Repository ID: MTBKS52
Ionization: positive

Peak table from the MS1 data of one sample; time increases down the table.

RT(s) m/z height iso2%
968 114.014 7.7e0 -
968 538.540 3.2e1 -
968 550.532 2.9e1 -
968 682.645 1.4e1 -
968 511.499 1.2e1 -
969 138.972 1.4e1 -
969 555.561 1.4e1 -
969 136.020 1.2e1 -
969 570.584 2.1e1 -
969 644.623 1.9e1 -
970 603.608 1.1e1 -
970 692.713 1.1e1 -
970 606.587 3.2e1 -
970 112.520 2.0e1 -
970 579.572 2.0e1 -
970 631.603 1.5e1 -
970 572.536 1.1e1 -
971 524.518 3.0e1 -
971 642.606 2.4e1 -
971 616.577 2.3e1 -
971 413.269 2.0e1 -
971 109.022 5.1e0 -
971 540.545 2.6e1 -
971 546.506 1.7e1 -
971 142.990 1.7e1 -
971 101.010 1.5e1 -
971 112.088 1.5e1 -
971 109.520 8.1e0 -
972 574.520 1.8e1 -
972 566.559 3.7e1 -
972 608.619 3.0e1 -
972 590.573 2.4e1 -
972 536.513 2.2e1 -
972 680.692 1.1e1 -
972 716.712 7.7e0 -
972 726.681 6.1e0 -
973 553.559 1.9e1 -
973 535.516 8.1e0 -
973 717.731 5.1e0 -
973 636.650 2.7e1 -
973 632.623 2.5e1 -
973 660.650 2.1e1 -
973 105.955 1.5e1 -
973 673.663 8.1e0 -
974 658.618 1.8e1 -
974 577.548 1.4e1 -
974 586.534 1.3e1 -
974 724.693 1.1e1 -
974 651.665 1.1e1 -
974 562.541 2.1e1 -
974 391.292 1.6e1 -
974 171.150 1.3e1 -
974 170.993 1.0e1 -
974 109.520 8.1e0 -
975 524.525 2.6e1 -
975 622.620 2.4e1 -
975 339.346 1.6e1 -
975 518.463 1.1e1 -
975 519.461 7.1e0 -
975 643.217 2.7e1 -
975 170.096 1.5e1 -
975 629.573 1.3e1 -
975 384.348 7.6e0 -
976 484.479 1.4e1 -
976 284.296 1.5e1 -
976 525.520 1.4e1 -
976 619.589 1.3e1 -
976 541.550 5.1e0 -
977 606.599 3.6e1 -
977 558.492 1.4e1 -
977 608.605 2.9e1 -
977 526.420 1.2e1 -
977 598.531 1.0e1 -
977 504.457 7.1e0 -
978 566.561 3.0e1 -
978 554.568 2.8e1 -
978 550.544 2.7e1 -
978 646.623 2.7e1 -
978 634.635 2.4e1 -
978 596.606 2.4e1 -
978 413.278 2.3e1 -
978 569.589 1.4e1 -
978 170.987 1.3e1 -
978 115.971 7.1e0 -
979 273.167 3.7e1 -
979 582.599 3.2e1 -
979 620.604 2.9e1 -
979 581.582 2.5e1 -
979 140.999 2.2e1 -
979 630.593 2.0e1 -
979 145.957 1.8e1 -
979 512.518 1.8e1 -
979 702.687 1.5e1 -
979 142.960 1.1e1 -
979 355.275 1.0e1 -
979 186.982 2.7e1 -
979 616.576 2.2e1 -
979 666.674 1.4e1 -
979 670.615 1.3e1 -
979 692.712 1.3e1 -
979 575.545 1.0e1 -
979 101.009 9.8e0 -
980 522.505 2.2e1 -
980 526.528 1.9e1 -
980 524.512 1.7e1 -
980 284.913 1.7e1 -
980 658.632 1.6e1 -
980 399.315 1.6e1 -
980 359.228 1.0e1 -
980 159.967 7.1e0 -
980 554.560 2.9e1 -
980 550.532 2.7e1 -
980 103.958 2.6e1 -
980 508.483 2.3e1 -
980 646.639 2.2e1 -
980 393.307 1.4e1 -
980 605.577 1.3e1 -
981 594.606 3.6e1 -
981 642.568 1.4e1 -
981 406.337 2.7e1 -
981 558.497 1.0e1 -
982 592.577 3.5e1 -
982 215.125 2.1e1 -
982 658.606 1.3e1 -
982 451.782 9.7e0 -
982 604.574 3.1e1 -
982 111.519 3.0e1 -
982 576.551 2.9e1 -
982 527.520 1.4e1 -
982 110.520 1.0e1 -
982 647.636 9.9e0 -
982 449.377 9.1e0 -
982 640.542 9.1e0 -
983 182.192 2.4e1 -
983 648.649 2.2e1 -
983 112.090 1.9e1 -
983 715.200 1.6e1 -
983 565.536 1.2e1 -
983 170.100 1.2e1 -
983 580.578 3.4e1 -
983 608.617 2.9e1 -
983 592.566 2.8e1 -
983 186.982 2.2e1 -
984 594.597 3.1e1 -
984 568.584 2.2e1 -
984 546.496 1.5e1 -
984 149.025 1.2e1 -
984 621.631 1.2e1 -
984 257.132 1.0e1 -
984 453.791 3.0e1 -
984 618.588 2.9e1 -
984 602.560 2.2e1 -
984 507.455 8.1e0 -
984 310.322 7.1e0 -
984 129.990 6.1e0 -
985 103.958 2.7e1 -
985 930.242 2.4e1 -
985 494.814 2.0e1 -
985 600.542 1.6e1 -
985 105.958 1.6e1 -
985 100.012 1.4e1 -
985 250.172 1.1e1 -
985 136.023 1.2e1 -
985 341.266 5.1e0 -
986 524.525 2.1e1 -
986 924.265 2.0e1 -
986 102.075 1.4e1 -
986 928.250 1.1e1 -
986 101.509 9.1e0 -
986 241.885 2.5e1 -
986 607.572 2.1e1 -
986 931.225 2.1e1 -
986 217.101 2.0e1 -
987 620.613 2.7e1 -
987 137.962 4.1e0 -
987 103.960 3.1e1 -
987 536.518 1.9e1 -
987 149.937 1.2e1 -
988 391.293 1.7e1 -
988 520.490 1.7e1 -
988 642.575 9.0e0 -
988 624.644 2.2e1 -
988 111.524 1.7e1 -
988 593.602 1.5e1 -
988 637.636 1.1e1 -
989 655.216 4.0e1 -
989 592.573 2.8e1 -
989 546.489 1.3e1 -
989 583.584 8.1e0 -
989 618.358 4.1e0 -
989 186.979 2.6e1 -
989 243.883 1.6e1 -
989 113.011 1.5e1 -
989 154.989 6.1e0 -
990 636.636 2.5e1 -
990 632.116 2.3e1 -
990 605.581 1.5e1 -
990 638.649 1.4e1 -
990 679.668 1.0e1 -
990 576.541 2.2e1 -
